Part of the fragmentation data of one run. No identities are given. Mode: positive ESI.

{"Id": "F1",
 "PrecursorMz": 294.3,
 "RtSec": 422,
 "masses": [221.5, 202.0, 294.3, 196.6, 202.0, 73.6, 196.6, 196.7, 83.0, 87.4, 98.3, 183.9, 196.8],
 "heights": [1000, 574, 494, 335, 184, 142, 102, 101, 71, 64, 34, 33, 31]}

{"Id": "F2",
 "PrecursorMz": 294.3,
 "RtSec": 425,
 "masses": [221.5, 202.1, 294.3, 196.6, 196.7, 73.6, 196.6, 83.0, 87.4, 183.9],
 "heights": [1000, 550, 361, 328, 118, 115, 100, 56, 56, 39]}

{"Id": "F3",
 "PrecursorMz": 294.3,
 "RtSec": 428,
 "masses": [221.5, 202.0, 294.3, 196.6, 202.0, 202.1, 73.6, 196.7, 196.6, 196.6, 83.0, 87.4, 196.7, 196.5, 294.3, 87.4, 87.4, 113.0, 294.2, 183.9],
 "heights": [1000, 572, 447, 308, 156, 143, 136, 98, 91, 78, 60, 59, 54, 51, 50, 35, 34, 31, 31, 30]}

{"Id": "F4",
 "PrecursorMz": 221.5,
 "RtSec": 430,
 "masses": [221.5, 202.1, 196.6, 202.0, 73.6, 196.7, 196.6, 83.0, 87.4, 147.7, 202.2, 183.9, 168.0, 162.4, 207.1, 135.6, 205.8, 72.9, 164.8, 75.0],
 "heights": [1000, 567, 331, 156, 145, 116, 115, 61, 56, 37, 35, 33, 26, 26, 25, 24, 24, 24, 23, 20]}

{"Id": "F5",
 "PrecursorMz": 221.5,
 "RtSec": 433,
 "masses": [221.5, 202.1, 196.6, 73.6, 196.6, 196.7, 83.0, 87.4, 79.2, 186.1, 202.8, 207.0, 74.1, 201.0, 138.0, 179.0],
 "heights": [1000, 540, 322, 100, 99, 94, 72, 69, 30, 26, 25, 24, 24, 23, 22, 22]}

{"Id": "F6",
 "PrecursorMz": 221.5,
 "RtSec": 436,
 "masses": [221.5, 202.1, 196.6, 202.0, 202.1, 73.6, 196.6, 196.7, 196.6, 196.7, 87.4, 221.5, 83.0, 87.4, 73.6, 196.6, 87.4, 183.8, 183.9, 150.8, 70.4, 65.8],
 "heights": [1000, 542, 315, 166, 160, 131, 104, 104, 77, 70, 63, 46, 44, 38, 36, 33, 33, 29, 29, 27, 26, 25]}

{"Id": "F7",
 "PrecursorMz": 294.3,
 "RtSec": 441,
 "masses": [221.5, 202.1, 294.3, 196.6, 73.6, 202.0, 202.1, 196.6, 196.7, 196.6, 196.7, 87.4, 83.0, 183.9, 87.4],
 "heights": [1000, 554, 495, 322, 174, 158, 157, 104, 99, 83, 71, 67, 54, 39, 33]}

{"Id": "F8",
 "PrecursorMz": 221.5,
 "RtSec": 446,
 "masses": [221.5, 202.1, 196.6, 73.6, 196.6, 196.7, 87.4, 83.0, 198.5, 175.0, 131.7, 152.3, 54.0, 203.8],
 "heights": [1000, 567, 334, 164, 97, 87, 66, 64, 31, 30, 28, 25, 21, 21]}

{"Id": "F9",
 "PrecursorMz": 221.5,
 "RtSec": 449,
 "masses": [221.5, 202.1, 196.6, 202.0, 202.1, 196.6, 73.6, 196.7, 196.6, 87.4, 83.0, 202.0, 202.0, 196.7, 87.4, 196.8, 202.1, 73.6, 87.4, 111.4, 103.4, 204.9],
 "heights": [1000, 546, 337, 144, 140, 121, 105, 99, 81, 61, 57, 49, 46, 40, 39, 37, 36, 32, 31, 28, 28, 28]}

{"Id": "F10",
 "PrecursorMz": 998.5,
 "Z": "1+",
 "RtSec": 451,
 "masses": [294.3, 332.0, 786.6, 563.2, 360.5, 534.3, 561.6, 858.4, 312.1, 360.3, 562.8, 889.6, 562.4, 858.2, 563.5, 484.0, 858.1, 442.1, 616.4, 500.7, 607.5, 272.8],
 "heights": [1000, 399, 198, 120, 100, 97, 96, 94, 89, 85, 79, 78, 77, 73, 71, 69, 68, 63, 53, 52, 51, 48]}

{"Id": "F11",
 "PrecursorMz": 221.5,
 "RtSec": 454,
 "masses": [221.5, 202.1, 196.7, 202.1, 73.6, 202.0, 196.6, 196.7, 196.6, 196.7, 87.4, 73.6, 221.4, 196.6, 83.0, 221.5, 183.9, 87.4, 202.2, 64.2, 201.9, 183.9],
 "heights": [1000, 557, 341, 165, 158, 154, 95, 83, 68, 65, 62, 59, 58, 58, 58, 54, 39, 28, 28, 27, 27, 26]}

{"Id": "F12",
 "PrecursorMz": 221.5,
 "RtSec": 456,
 "masses": [221.5, 202.1, 196.7, 202.0, 196.6, 73.6, 196.7, 87.4, 83.0, 183.2, 127.3, 166.7, 197.9, 206.0, 102.0, 168.1, 58.9, 70.0, 162.8],
 "heights": [1000, 552, 337, 159, 105, 97, 97, 79, 57, 29, 27, 27, 26, 25, 24, 23, 23, 23, 21]}

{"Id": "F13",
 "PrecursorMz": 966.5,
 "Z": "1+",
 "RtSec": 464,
 "masses": [294.3, 332.0, 931.4, 294.3, 786.6, 858.4, 921.4, 930.4, 294.2, 563.2, 809.1, 889.5, 360.4, 561.7, 360.6, 363.9, 569.6, 563.6, 299.4, 592.6, 347.5, 399.0],
 "heights": [1000, 400, 384, 178, 154, 150, 145, 130, 130, 120, 87, 82, 78, 78, 76, 73, 72, 68, 68, 59, 55, 52]}

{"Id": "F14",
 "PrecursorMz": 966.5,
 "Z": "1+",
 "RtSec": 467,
 "masses": [294.3, 332.0, 931.4, 858.4, 786.6, 563.3, 294.4, 809.2, 294.3, 930.4, 312.1, 921.5, 360.4, 858.6, 760.9, 808.3, 561.7, 731.3, 562.5, 562.9, 859.4, 939.0],
 "heights": [1000, 366, 288, 163, 160, 138, 114, 107, 103, 102, 80, 73, 70, 65, 65, 64, 60, 60, 59, 57, 57, 53]}

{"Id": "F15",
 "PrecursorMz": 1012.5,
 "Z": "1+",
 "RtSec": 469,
 "masses": [294.3, 332.0, 520.3, 786.6, 858.3, 563.3, 809.2, 561.7, 561.3, 360.4, 360.6, 1000.9, 312.1, 750.1, 761.0, 359.8, 389.2, 275.4, 560.6, 307.6, 779.5, 563.6],
 "heights": [1000, 378, 214, 155, 130, 125, 109, 97, 77, 77, 74, 71, 67, 62, 60, 59, 58, 57, 52, 51, 49, 48]}

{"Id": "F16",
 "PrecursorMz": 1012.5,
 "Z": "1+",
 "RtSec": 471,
 "masses": [294.3, 332.0, 786.6, 520.3, 858.4, 563.3, 562.5, 563.7, 562.9, 561.7, 363.9, 750.1, 312.1, 360.6, 966.3, 456.3, 999.0, 630.9, 330.4, 560.9, 460.8, 578.6],
 "heights": [1000, 391, 195, 171, 123, 118, 89, 87, 83, 81, 78, 77, 76, 75, 72, 72, 70, 67, 65, 65, 62, 61]}

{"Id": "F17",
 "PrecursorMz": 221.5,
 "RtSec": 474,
 "masses": [221.5, 202.1, 196.7, 202.0, 202.1, 73.6, 196.7, 196.6, 196.6, 87.4, 196.7, 83.0, 87.4, 87.4, 183.9, 184.0, 73.6, 69.3, 134.9, 108.9, 90.9, 75.5],
 "heights": [1000, 564, 330, 157, 156, 148, 114, 108, 71, 70, 59, 51, 37, 37, 36, 34, 33, 30, 29, 27, 27, 27]}

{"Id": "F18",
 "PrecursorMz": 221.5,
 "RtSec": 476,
 "masses": [221.5, 202.1, 196.7, 73.6, 196.7, 202.1, 202.0, 196.6, 87.4, 83.0, 184.0, 176.9, 193.0, 115.4, 161.3, 183.2, 50.9, 134.9, 92.0, 176.1],
 "heights": [1000, 570, 340, 120, 112, 107, 102, 99, 76, 52, 33, 27, 27, 25, 25, 24, 23, 22, 21, 20]}

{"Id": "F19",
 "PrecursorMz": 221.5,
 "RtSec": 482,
 "masses": [221.5, 202.1, 196.7, 73.6, 202.1, 202.0, 196.7, 196.6, 83.0, 87.4, 184.0, 83.8, 86.4, 127.8, 66.9, 89.1, 141.1, 146.1, 60.0, 164.9],
 "heights": [1000, 568, 334, 135, 119, 105, 103, 101, 73, 62, 28, 27, 25, 24, 24, 23, 22, 21, 20, 20]}

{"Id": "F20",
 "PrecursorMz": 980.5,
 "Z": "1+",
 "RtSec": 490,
 "masses": [294.3, 332.0, 945.4, 294.4, 786.6, 294.3, 563.3, 935.5, 809.2, 952.5, 889.8, 360.6, 561.4, 858.4, 294.2, 360.8, 312.1, 750.1, 563.0, 363.9, 366.5, 298.0],
 "heights": [1000, 365, 267, 167, 149, 122, 114, 109, 95, 86, 84, 75, 68, 68, 65, 65, 62, 57, 56, 55, 52, 47]}

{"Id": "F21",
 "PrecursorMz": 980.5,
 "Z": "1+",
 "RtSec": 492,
 "masses": [294.3, 332.0, 945.4, 786.6, 294.3, 858.4, 563.3, 935.4, 561.4, 809.1, 563.0, 312.1, 363.9, 561.8, 804.8, 681.0, 885.7, 796.1, 590.3],
 "heights": [1000, 403, 230, 144, 132, 132, 104, 91, 88, 78, 73, 72, 67, 57, 55, 50, 50, 49, 44]}

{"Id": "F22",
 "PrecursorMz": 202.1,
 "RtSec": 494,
 "masses": [202.1, 196.7, 55.4, 202.0, 73.6, 196.6, 196.7, 87.4, 83.0, 184.0, 115.7, 99.6, 72.0, 68.2, 141.8, 136.9, 63.0],
 "heights": [1000, 582, 305, 266, 219, 189, 184, 132, 109, 51, 47, 46, 46, 45, 45, 39, 37]}

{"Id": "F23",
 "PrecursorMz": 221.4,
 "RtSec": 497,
 "masses": [221.5, 202.1, 196.7, 73.6, 202.0, 202.2, 196.7, 196.6, 196.6, 87.4, 83.0, 73.6, 196.7, 196.7, 183.9, 87.4, 104.4, 147.7, 98.0, 106.6, 68.1, 196.8],
 "heights": [1000, 575, 340, 161, 147, 134, 101, 99, 91, 77, 71, 70, 53, 43, 34, 32, 29, 28, 27, 26, 25, 25]}

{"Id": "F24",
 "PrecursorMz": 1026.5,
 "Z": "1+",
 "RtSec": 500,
 "masses": [294.3, 534.3, 332.0, 786.6, 294.2, 294.4, 858.5, 360.6, 517.3, 1001.1, 563.4, 312.1, 363.9, 294.3, 563.7, 360.5, 863.4, 927.8, 359.0, 272.0, 456.3, 313.9],
 "heights": [1000, 535, 400, 162, 141, 130, 126, 97, 94, 88, 86, 79, 74, 73, 73, 68, 68, 66, 62, 58, 58, 58]}

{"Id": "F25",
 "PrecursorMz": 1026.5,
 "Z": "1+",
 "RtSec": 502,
 "masses": [294.3, 534.3, 332.0, 786.7, 863.4, 858.4, 517.3, 809.0, 718.3, 562.6, 1001.1, 561.8, 795.4, 563.0, 561.4, 881.4, 312.1, 360.5, 563.8, 348.7, 573.2, 977.1],
 "heights": [1000, 758, 370, 169, 142, 120, 89, 88, 84, 74, 74, 74, 73, 73, 73, 73, 71, 66, 57, 53, 52, 51]}

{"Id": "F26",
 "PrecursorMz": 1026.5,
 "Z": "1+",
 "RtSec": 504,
 "masses": [294.3, 332.0, 535.3, 534.3, 786.6, 858.4, 563.4, 363.9, 1001.1, 809.0, 561.4, 294.4, 998.3, 562.6, 360.5, 294.4, 882.4, 926.3, 372.8, 951.9, 434.9, 280.9],
 "heights": [1000, 390, 227, 184, 160, 137, 118, 92, 80, 78, 78, 75, 75, 73, 71, 69, 61, 61, 60, 60, 56, 53]}

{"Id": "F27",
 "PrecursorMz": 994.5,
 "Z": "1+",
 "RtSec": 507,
 "masses": [294.3, 959.5, 949.5, 332.0, 966.5, 294.3, 786.7, 563.4, 858.4, 958.5, 312.1, 294.4, 766.4, 889.0, 877.4, 363.9, 360.5, 878.4, 561.4, 562.6, 979.7, 561.8],
 "heights": [1000, 514, 390, 368, 316, 182, 182, 152, 145, 127, 115, 107, 100, 99, 91, 83, 80, 79, 78, 73, 69, 69]}

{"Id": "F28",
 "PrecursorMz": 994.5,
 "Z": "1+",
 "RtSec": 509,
 "masses": [294.3, 959.5, 332.0, 949.5, 966.5, 786.7, 878.4, 858.5, 931.5, 958.5, 563.4, 363.9, 731.3, 360.7, 360.5, 748.4, 312.1, 895.4, 809.2, 562.6, 750.1, 675.3],
 "heights": [1000, 581, 383, 354, 296, 147, 123, 119, 116, 112, 91, 89, 81, 80, 77, 76, 76, 70, 70, 69, 66, 61]}

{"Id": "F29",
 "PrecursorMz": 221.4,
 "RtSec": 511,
 "masses": [221.4, 202.1, 196.7, 202.0, 73.6, 196.6, 196.7, 87.4, 83.0, 183.8, 187.8, 213.4, 53.4, 143.8, 54.0],
 "heights": [1000, 557, 335, 134, 113, 109, 97, 71, 48, 35, 28, 27, 27, 26, 22]}

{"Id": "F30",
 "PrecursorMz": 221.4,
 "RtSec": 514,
 "masses": [221.4, 202.1, 196.7, 202.0, 202.2, 73.6, 196.6, 196.8, 87.4, 83.0, 183.6, 184.1, 147.7, 108.6, 180.9, 54.0, 162.8, 197.9, 62.1],
 "heights": [1000, 548, 317, 121, 112, 100, 89, 82, 67, 66, 35, 30, 30, 29, 28, 27, 25, 24, 23]}

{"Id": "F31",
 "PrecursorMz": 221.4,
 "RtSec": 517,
 "masses": [221.4, 202.1, 196.7, 73.6, 202.2, 202.0, 196.8, 196.6, 196.6, 87.4, 83.0, 196.7, 196.6, 196.7, 196.5, 196.8, 87.4, 73.6, 221.5, 177.5, 81.6, 130.9],
 "heights": [1000, 579, 332, 169, 110, 108, 101, 86, 85, 69, 61, 57, 56, 37, 34, 32, 32, 31, 29, 28, 28, 27]}

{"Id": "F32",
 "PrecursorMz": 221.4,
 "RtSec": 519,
 "masses": [221.4, 202.1, 196.7, 73.6, 202.2, 202.0, 196.8, 83.0, 87.4, 184.1, 179.9, 112.0, 183.8, 173.1, 183.3, 170.8, 204.1, 109.9, 67.9, 139.1],
 "heights": [1000, 574, 316, 155, 134, 131, 100, 69, 51, 34, 27, 27, 26, 26, 26, 25, 25, 24, 22, 22]}

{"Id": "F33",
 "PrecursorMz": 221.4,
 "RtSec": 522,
 "masses": [221.4, 202.1, 196.7, 202.0, 202.2, 73.6, 196.8, 196.6, 73.6, 87.4, 73.6, 202.1, 196.6, 202.1, 83.0, 196.7, 196.7, 87.4, 184.0, 202.2, 201.9, 65.5],
 "heights": [1000, 553, 333, 138, 129, 113, 109, 104, 78, 72, 68, 65, 64, 63, 63, 44, 36, 36, 34, 33, 30, 27]}

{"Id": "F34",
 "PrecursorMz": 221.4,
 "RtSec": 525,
 "masses": [221.5, 202.1, 196.7, 73.6, 202.2, 202.0, 196.6, 196.7, 83.0, 87.4, 184.0, 66.2, 138.8, 64.6, 145.5, 65.1, 57.1, 95.9, 60.0],
 "heights": [1000, 576, 341, 151, 132, 127, 96, 91, 66, 63, 33, 26, 25, 25, 25, 23, 22, 22, 20]}

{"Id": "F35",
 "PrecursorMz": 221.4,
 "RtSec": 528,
 "masses": [221.4, 202.1, 196.7, 73.6, 196.6, 202.0, 202.2, 196.8, 221.5, 196.6, 87.4, 83.0, 73.6, 87.4, 196.7, 183.9, 201.7, 202.0, 149.6, 68.4, 140.4, 102.7],
 "heights": [1000, 538, 329, 146, 116, 113, 111, 110, 80, 75, 66, 61, 57, 53, 51, 35, 30, 28, 28, 27, 26, 26]}

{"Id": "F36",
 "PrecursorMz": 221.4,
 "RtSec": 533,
 "masses": [221.4, 202.1, 196.7, 73.6, 202.2, 196.6, 196.8, 87.4, 87.4, 87.4, 83.0, 183.6, 154.8, 125.8, 90.1, 100.1],
 "heights": [1000, 570, 326, 175, 119, 116, 106, 70, 41, 37, 36, 31, 30, 24, 24, 23]}

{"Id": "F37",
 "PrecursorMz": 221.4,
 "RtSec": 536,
 "masses": [221.4, 202.1, 196.7, 73.6, 196.6, 196.8, 87.4, 83.0, 87.4, 184.0, 90.2],
 "heights": [1000, 576, 313, 157, 104, 102, 75, 46, 37, 33, 27]}

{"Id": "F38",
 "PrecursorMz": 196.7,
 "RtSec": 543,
 "masses": [196.7, 55.4, 73.6, 73.6, 196.6, 196.8, 196.6, 196.7, 87.4, 73.6, 83.0, 184.0, 87.4, 196.5, 90.1, 184.0, 194.0, 140.9, 196.7, 148.0, 66.8, 70.1],
 "heights": [1000, 482, 315, 315, 293, 280, 254, 236, 192, 158, 145, 135, 130, 126, 87, 83, 79, 78, 77, 76, 74, 74]}

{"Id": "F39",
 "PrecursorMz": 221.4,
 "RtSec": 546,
 "masses": [221.4, 202.1, 196.7, 73.6, 202.2, 196.8, 196.6, 87.4, 83.0, 184.0, 111.9, 161.0, 90.1, 66.9, 193.0, 123.0, 115.0],
 "heights": [1000, 550, 333, 147, 122, 103, 102, 66, 51, 33, 30, 27, 26, 24, 22, 22, 21]}

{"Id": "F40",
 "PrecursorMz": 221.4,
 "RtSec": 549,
 "masses": [221.4, 202.1, 196.7, 202.2, 73.6, 196.6, 196.8, 87.4, 83.0, 184.0, 131.3, 137.5],
 "heights": [1000, 555, 332, 120, 107, 99, 97, 71, 62, 33, 27, 26]}

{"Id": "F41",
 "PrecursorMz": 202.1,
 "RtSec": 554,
 "masses": [202.1, 196.7, 55.4, 202.0, 202.2, 73.6, 196.8, 196.6, 196.6, 196.7, 73.6, 73.6, 73.6, 83.0, 87.4, 87.4, 138.0, 202.1, 184.0, 73.6, 199.5, 90.2],
 "heights": [1000, 534, 292, 222, 197, 179, 171, 160, 131, 121, 114, 95, 93, 90, 89, 78, 60, 58, 57, 56, 48, 47]}

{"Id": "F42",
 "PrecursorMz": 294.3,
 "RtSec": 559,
 "masses": [221.5, 202.1, 294.3, 196.7, 202.0, 73.6, 196.6, 196.8, 87.4, 83.0],
 "heights": [1000, 576, 476, 330, 156, 153, 116, 95, 64, 52]}

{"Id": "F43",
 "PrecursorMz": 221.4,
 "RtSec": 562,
 "masses": [221.5, 202.1, 196.7, 73.6, 202.2, 196.6, 196.8, 87.4, 83.0, 83.5, 116.2, 109.9, 136.3, 58.1, 57.0, 164.2, 106.9],
 "heights": [1000, 547, 321, 156, 134, 118, 117, 63, 47, 29, 28, 25, 25, 24, 23, 23, 22]}

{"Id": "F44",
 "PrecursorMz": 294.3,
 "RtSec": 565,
 "masses": [221.5, 202.1, 294.2, 196.7, 202.0, 202.2, 196.6, 196.8, 87.4, 83.0, 140.9, 250.2],
 "heights": [1000, 576, 438, 328, 153, 121, 109, 107, 75, 68, 34, 32]}

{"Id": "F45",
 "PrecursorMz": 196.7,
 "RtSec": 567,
 "masses": [196.7, 55.4, 196.6, 73.6, 73.6, 196.8, 196.6, 87.4, 196.7, 83.0, 87.4, 183.8, 87.4, 60.6, 68.5, 173.2, 64.3, 191.1, 196.6, 175.0, 79.9, 73.6],
 "heights": [1000, 514, 347, 347, 284, 282, 264, 185, 183, 134, 125, 110, 108, 92, 90, 84, 80, 79, 77, 76, 75, 71]}

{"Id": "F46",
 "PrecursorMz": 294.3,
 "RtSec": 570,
 "masses": [221.5, 202.1, 294.3, 196.7, 73.6, 202.0, 202.2, 196.6, 196.8, 196.7, 196.6, 87.4, 294.3, 83.0, 87.4],
 "heights": [1000, 562, 475, 327, 164, 123, 107, 104, 89, 67, 65, 64, 54, 48, 32]}

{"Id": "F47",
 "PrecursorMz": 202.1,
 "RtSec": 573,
 "masses": [202.1, 196.7, 73.6, 55.4, 202.2, 202.0, 196.8, 196.6, 196.6, 87.4, 83.0, 196.7, 183.8, 87.4, 196.6, 184.0, 202.1, 183.9, 74.3, 88.4, 70.2, 70.8],
 "heights": [1000, 558, 322, 292, 226, 222, 202, 158, 157, 130, 108, 105, 62, 58, 57, 55, 52, 51, 48, 44, 42, 41]}

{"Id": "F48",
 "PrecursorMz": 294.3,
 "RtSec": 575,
 "masses": [221.5, 202.1, 294.3, 196.7, 73.6, 202.0, 202.2, 196.8, 196.6, 87.4, 196.6, 83.0, 196.7, 196.7, 201.9, 196.7, 196.6, 202.0, 74.5],
 "heights": [1000, 557, 449, 327, 148, 142, 132, 111, 108, 78, 69, 53, 42, 35, 35, 35, 34, 34, 30]}

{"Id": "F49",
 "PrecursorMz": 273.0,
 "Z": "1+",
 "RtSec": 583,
 "masses": [221.4, 202.1, 144.0, 196.7, 73.6, 202.2, 202.0, 196.8, 87.4, 83.0, 112.0],
 "heights": [1000, 551, 404, 332, 148, 129, 125, 89, 74, 54, 35]}

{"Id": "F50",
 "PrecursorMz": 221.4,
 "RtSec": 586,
 "masses": [221.4, 202.1, 196.7, 202.2, 202.0, 73.6, 196.8, 196.6, 196.6, 196.7, 87.4, 83.0, 73.6, 202.0, 202.1, 87.4, 140.7, 216.1, 99.4, 180.6, 88.2, 87.6],
 "heights": [1000, 560, 322, 131, 121, 109, 100, 99, 92, 82, 67, 60, 53, 51, 32, 31, 26, 26, 26, 25, 25, 25]}

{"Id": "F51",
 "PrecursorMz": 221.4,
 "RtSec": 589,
 "masses": [221.4, 202.1, 196.7, 73.6, 202.0, 196.8, 196.6, 87.4, 83.0, 66.3, 201.1, 90.0, 214.2, 140.9, 147.0],
 "heights": [1000, 555, 308, 121, 112, 103, 93, 73, 55, 32, 27, 26, 26, 23, 22]}

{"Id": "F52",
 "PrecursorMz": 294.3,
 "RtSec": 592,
 "masses": [221.4, 202.1, 294.3, 196.7, 73.6, 202.2, 202.0, 196.6, 196.8, 294.3, 196.6, 87.4, 294.4, 83.0, 196.7, 87.4, 221.4, 184.0],
 "heights": [1000, 581, 418, 321, 143, 129, 127, 117, 103, 90, 62, 59, 57, 54, 49, 38, 35, 31]}

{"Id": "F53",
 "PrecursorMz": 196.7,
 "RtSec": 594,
 "masses": [196.7, 55.4, 73.6, 196.6, 196.8, 87.4, 83.0, 184.0, 196.9, 147.7, 120.4, 141.3, 60.0],
 "heights": [1000, 530, 464, 311, 310, 228, 211, 124, 95, 82, 80, 77, 67]}

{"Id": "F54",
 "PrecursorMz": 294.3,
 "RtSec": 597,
 "masses": [221.4, 202.1, 294.3, 196.7, 196.8, 196.6, 87.4, 83.0, 184.0, 102.6],
 "heights": [1000, 555, 443, 337, 100, 99, 60, 58, 32, 31]}

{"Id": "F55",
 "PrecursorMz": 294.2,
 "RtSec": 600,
 "masses": [221.4, 202.1, 294.3, 196.7, 73.6, 202.2, 202.0, 196.6, 196.8, 87.4, 83.0, 294.3],
 "heights": [1000, 578, 475, 332, 153, 135, 120, 117, 89, 74, 66, 37]}

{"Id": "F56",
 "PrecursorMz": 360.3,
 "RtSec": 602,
 "masses": [221.4, 202.1, 324.3, 294.3, 196.7, 332.0, 202.0, 196.8, 202.2, 196.6, 196.6, 87.4, 196.7, 296.3, 196.7, 87.4, 360.6, 202.1],
 "heights": [1000, 572, 521, 472, 323, 193, 111, 109, 106, 100, 84, 68, 57, 53, 40, 33, 32, 32]}

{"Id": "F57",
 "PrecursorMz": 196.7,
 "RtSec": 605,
 "masses": [196.7, 55.4, 73.6, 196.6, 196.8, 196.6, 87.4, 196.7, 83.0, 87.4, 87.4, 73.6, 172.5, 100.1, 104.9, 90.2, 102.8, 161.0, 87.4, 69.9, 103.9, 187.2],
 "heights": [1000, 523, 475, 302, 273, 237, 229, 197, 181, 133, 129, 113, 81, 79, 79, 78, 77, 77, 76, 74, 73, 72]}

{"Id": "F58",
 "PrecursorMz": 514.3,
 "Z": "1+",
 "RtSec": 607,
 "masses": [221.4, 202.1, 294.3, 196.7, 382.3, 332.0, 202.2, 196.6, 202.0, 196.8, 360.6, 312.1, 183.9],
 "heights": [1000, 562, 379, 312, 191, 166, 126, 115, 114, 97, 36, 34, 31]}

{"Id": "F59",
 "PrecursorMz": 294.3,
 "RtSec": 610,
 "masses": [221.4, 202.1, 294.3, 196.7, 73.6, 202.0, 202.2, 196.8, 196.6, 196.6, 83.0, 196.7, 202.1, 87.4, 294.2, 196.7, 87.4, 184.0, 294.3, 183.3, 196.5, 90.2],
 "heights": [1000, 575, 466, 330, 162, 136, 119, 108, 102, 78, 63, 62, 62, 52, 51, 46, 41, 38, 36, 33, 30, 30]}

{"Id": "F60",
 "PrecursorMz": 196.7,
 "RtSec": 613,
 "masses": [196.7, 55.4, 73.6, 196.8, 196.6, 87.4, 83.0, 73.6, 120.2, 170.2, 145.2, 73.0],
 "heights": [1000, 516, 399, 308, 289, 212, 193, 95, 89, 86, 69, 64]}

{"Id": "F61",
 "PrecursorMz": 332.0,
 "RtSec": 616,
 "masses": [221.4, 202.1, 294.3, 196.7, 332.0, 196.6, 202.2, 202.0, 196.8, 87.4, 83.0, 196.7, 196.6, 184.0, 87.4, 196.7],
 "heights": [1000, 594, 505, 323, 176, 116, 115, 110, 94, 68, 62, 58, 55, 37, 36, 35]}

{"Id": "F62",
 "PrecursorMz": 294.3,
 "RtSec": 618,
 "masses": [221.4, 202.1, 294.3, 196.7, 73.6, 202.0, 196.6, 196.8, 202.2, 83.0, 87.4, 184.0],
 "heights": [1000, 572, 499, 324, 146, 115, 111, 105, 93, 61, 58, 51]}

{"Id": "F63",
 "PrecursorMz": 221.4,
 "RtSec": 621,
 "masses": [221.4, 202.1, 196.7, 202.0, 202.2, 73.6, 196.8, 196.6, 87.4, 73.6, 83.0, 184.0, 166.0, 64.1, 139.0, 148.9, 57.7, 147.7, 159.2, 97.9, 111.0],
 "heights": [1000, 589, 329, 148, 144, 123, 109, 98, 73, 62, 49, 30, 29, 27, 27, 26, 26, 25, 24, 21, 20]}

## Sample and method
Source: Actinomycetes
Data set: T ISH SEVEN STRAIN MODELLING
Repository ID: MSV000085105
